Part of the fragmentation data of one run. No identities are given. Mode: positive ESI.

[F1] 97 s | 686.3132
[129.1026, 120]
[226.1550, 111]
[244.1641, 267]
[261.1243, 156]
[348.0681, 137]
[380.2379, 216]
[398.2392, 999]
[399.2385, 132]
[540.0024, 123]
[582.0097, 115]
[602.0179, 232]
[622.0267, 202]
[638.0042, 120]
[686.3074, 421]

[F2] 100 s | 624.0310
[393.9681, 29]
[455.9861, 26]
[475.9917, 27]
[477.9868, 45]
[540.0043, 123]
[558.0145, 39]
[622.0284, 999]
[624.0320, 24]

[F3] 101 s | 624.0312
[331.9521, 20]
[393.9686, 29]
[413.9750, 22]
[455.9854, 27]
[475.9916, 26]
[477.9877, 43]
[540.0042, 114]
[558.0147, 37]
[622.0286, 999]
[624.0295, 21]

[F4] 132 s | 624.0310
[393.9696, 28]
[413.9755, 21]
[455.9844, 24]
[475.9904, 28]
[477.9873, 50]
[540.0046, 110]
[558.0128, 38]
[622.0284, 999]
[624.0302, 21]

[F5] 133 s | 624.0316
[393.9686, 29]
[455.9858, 23]
[475.9931, 27]
[477.9876, 47]
[540.0049, 126]
[558.0149, 43]
[622.0293, 999]

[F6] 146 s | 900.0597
[126.0541, 122]
[138.0542, 485]
[146.8816, 102]
[152.0614, 103]
[168.0644, 440]
[168.1006, 99]
[186.0770, 343]
[204.0850, 999]
[205.0923, 148]
[239.1550, 168]
[240.1376, 98]
[366.1396, 317]
[622.0235, 102]
[622.7477, 102]

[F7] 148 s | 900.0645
[126.0527, 120]
[138.0529, 285]
[139.0556, 100]
[168.0643, 290]
[186.0749, 469]
[204.0845, 999]
[204.1176, 81]
[217.1016, 92]
[240.1345, 104]
[366.1391, 330]
[512.1920, 115]
[542.1494, 84]
[747.2539, 85]
[858.4215, 98]

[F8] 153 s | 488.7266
[120.0796, 999]
[121.0830, 139]
[140.0782, 128]
[159.0756, 147]
[175.1179, 157]
[177.1018, 118]
[191.1186, 114]
[205.0958, 153]
[255.1456, 224]
[272.1698, 215]
[276.1343, 149]
[286.1434, 125]
[343.2057, 230]
[458.2371, 160]

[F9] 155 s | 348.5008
[110.0681, 487]
[120.0784, 538]
[133.0624, 480]
[146.0602, 871]
[147.0632, 435]
[166.0913, 429]
[188.0689, 999]
[201.1057, 493]
[224.8489, 474]
[251.9246, 448]
[282.8028, 487]
[286.1454, 487]
[335.1959, 480]
[341.1210, 468]

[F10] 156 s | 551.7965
[130.0838, 238]
[136.0785, 271]
[169.1332, 302]
[171.1124, 999]
[199.1085, 265]
[271.1349, 296]
[275.1648, 209]
[299.1735, 254]
[325.1826, 260]
[396.2181, 303]
[438.2301, 226]
[453.2444, 250]
[467.2487, 244]
[501.2668, 372]

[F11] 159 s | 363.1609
[120.0831, 327]
[129.0711, 157]
[129.1011, 227]
[147.1106, 192]
[211.1436, 164]
[226.1546, 227]
[240.1008, 164]
[244.1242, 166]
[245.1133, 161]
[255.1459, 168]
[268.1411, 277]
[305.1544, 491]
[307.1703, 205]
[363.1603, 999]

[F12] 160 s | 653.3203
[112.0826, 203]
[144.0723, 197]
[152.0605, 230]
[175.1153, 173]
[201.1255, 173]
[262.0961, 175]
[292.1280, 144]
[315.1648, 158]
[451.7374, 136]
[507.2585, 156]
[564.7161, 160]
[591.1497, 134]
[650.8210, 136]
[653.3239, 999]

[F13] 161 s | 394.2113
[110.0702, 800]
[129.1016, 999]
[130.1040, 231]
[141.0638, 334]
[156.0765, 565]
[158.0935, 504]
[166.0597, 213]
[181.1091, 250]
[186.0869, 582]
[209.1028, 687]
[266.1249, 281]
[266.1564, 280]
[307.1357, 216]
[329.1764, 290]

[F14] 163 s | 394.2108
[110.0697, 891]
[113.0691, 260]
[129.1013, 999]
[138.0613, 243]
[141.0664, 473]
[141.1001, 268]
[156.0777, 559]
[157.0992, 234]
[159.0932, 444]
[169.0567, 539]
[186.0870, 794]
[248.1507, 264]
[293.1506, 279]
[347.1873, 372]

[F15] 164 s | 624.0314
[393.9692, 34]
[415.9715, 21]
[455.9868, 31]
[475.9924, 26]
[477.9882, 53]
[540.0054, 122]
[558.0153, 36]
[622.0291, 999]
[624.0320, 21]

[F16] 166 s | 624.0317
[393.9687, 30]
[413.9752, 22]
[455.9859, 27]
[475.9915, 31]
[477.9883, 42]
[540.0046, 111]
[558.0150, 36]
[622.0288, 999]
[624.0317, 22]

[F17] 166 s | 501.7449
[115.0506, 268]
[120.0805, 284]
[129.1002, 399]
[157.0569, 297]
[158.0916, 242]
[172.0598, 259]
[175.1183, 605]
[181.0615, 343]
[199.0722, 279]
[215.1397, 232]
[217.0809, 884]
[240.1338, 251]
[245.0745, 999]
[315.1273, 255]

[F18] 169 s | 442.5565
[110.0706, 999]
[120.0802, 190]
[129.1021, 292]
[136.0726, 383]
[173.1264, 217]
[195.0848, 255]
[225.0992, 255]
[257.1394, 467]
[282.1225, 188]
[285.1322, 212]
[297.1577, 192]
[369.1663, 270]
[387.1864, 205]
[400.1582, 296]

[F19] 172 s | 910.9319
[129.1009, 398]
[156.0766, 160]
[216.1017, 131]
[234.1060, 180]
[240.1316, 266]
[362.2005, 290]
[473.2325, 131]
[622.0273, 192]
[648.2982, 156]
[794.8970, 130]
[858.4041, 157]
[858.9115, 155]
[901.9312, 138]
[910.9326, 999]

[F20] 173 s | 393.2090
[110.0703, 190]
[115.0823, 118]
[129.1011, 163]
[130.1035, 123]
[155.0817, 106]
[159.0892, 147]
[205.0756, 109]
[277.1302, 179]
[309.1474, 107]
[311.1616, 109]
[329.1798, 150]
[347.1851, 223]
[358.1881, 117]
[393.2088, 999]

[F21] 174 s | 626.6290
[110.0706, 196]
[129.1016, 84]
[156.0776, 97]
[173.1245, 108]
[189.0831, 97]
[199.0698, 80]
[472.2116, 85]
[479.9897, 93]
[541.0018, 159]
[542.0085, 121]
[559.0191, 116]
[623.0322, 756]
[624.0316, 999]
[625.0338, 203]

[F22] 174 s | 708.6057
[110.0705, 999]
[129.1013, 800]
[146.0626, 257]
[155.0795, 429]
[156.0741, 360]
[174.0535, 259]
[183.1495, 394]
[212.1365, 250]
[213.1186, 287]
[217.0790, 295]
[230.1497, 287]
[240.1338, 442]
[258.0999, 359]
[313.1885, 289]

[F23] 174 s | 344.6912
[102.0523, 172]
[110.0707, 223]
[115.0887, 214]
[117.0575, 167]
[120.0817, 220]
[129.1013, 999]
[130.0652, 454]
[132.0796, 353]
[141.1044, 210]
[159.0906, 987]
[170.0576, 622]
[178.0951, 166]
[186.1242, 232]
[199.0822, 261]

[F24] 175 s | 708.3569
[102.0534, 293]
[110.0704, 999]
[129.1017, 828]
[155.0797, 472]
[156.0743, 334]
[174.0537, 248]
[183.1459, 275]
[187.0708, 339]
[195.0854, 276]
[227.1002, 260]
[258.1056, 303]
[313.1855, 297]
[480.7399, 324]
[543.2749, 245]

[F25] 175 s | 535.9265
[101.0700, 281]
[110.0701, 346]
[120.0797, 315]
[126.0536, 350]
[129.1003, 999]
[136.0621, 292]
[136.0761, 319]
[144.0641, 357]
[171.0759, 401]
[173.1265, 543]
[175.1183, 261]
[195.1147, 259]
[258.1475, 397]
[358.1973, 272]

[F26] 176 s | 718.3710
[102.0543, 253]
[110.0694, 999]
[155.0774, 363]
[156.0769, 281]
[195.0842, 243]
[200.1387, 245]
[235.1129, 245]
[292.1364, 275]
[298.1488, 261]
[342.1306, 419]
[413.1609, 387]
[470.2250, 265]
[544.2762, 279]
[600.2802, 241]

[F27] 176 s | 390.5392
[110.0694, 911]
[116.0696, 999]
[120.0820, 609]
[129.1015, 960]
[136.0758, 620]
[147.1111, 500]
[155.0846, 599]
[167.0849, 593]
[197.1246, 593]
[201.1255, 714]
[240.1336, 637]
[277.1297, 549]
[296.1697, 626]
[344.1917, 489]

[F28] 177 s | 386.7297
[120.0803, 292]
[129.0654, 657]
[129.1012, 999]
[130.0839, 262]
[136.0740, 262]
[147.1122, 659]
[157.1307, 582]
[167.0818, 249]
[185.1275, 852]
[195.0758, 267]
[197.1309, 249]
[240.0955, 314]
[256.1646, 332]
[260.1967, 313]

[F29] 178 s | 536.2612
[106.0485, 320]
[110.0708, 999]
[112.0450, 290]
[129.1019, 605]
[139.0862, 296]
[141.0986, 320]
[145.0628, 315]
[159.0761, 318]
[166.0591, 315]
[167.0887, 334]
[173.1265, 583]
[212.1031, 293]
[230.1158, 312]
[247.1237, 301]

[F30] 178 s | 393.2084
[110.0720, 87]
[120.0799, 162]
[129.0991, 124]
[136.0619, 182]
[141.1010, 76]
[185.0944, 78]
[201.1238, 93]
[309.1218, 80]
[309.1476, 76]
[325.1600, 79]
[327.1603, 95]
[329.1743, 115]
[347.1836, 105]
[393.2068, 999]

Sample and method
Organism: Homo sapiens
Acquired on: maXis
Preparation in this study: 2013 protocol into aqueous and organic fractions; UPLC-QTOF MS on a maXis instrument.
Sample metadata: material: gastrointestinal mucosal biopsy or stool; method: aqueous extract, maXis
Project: Human dataset
Keywords: Human, Gastrointestinal tract
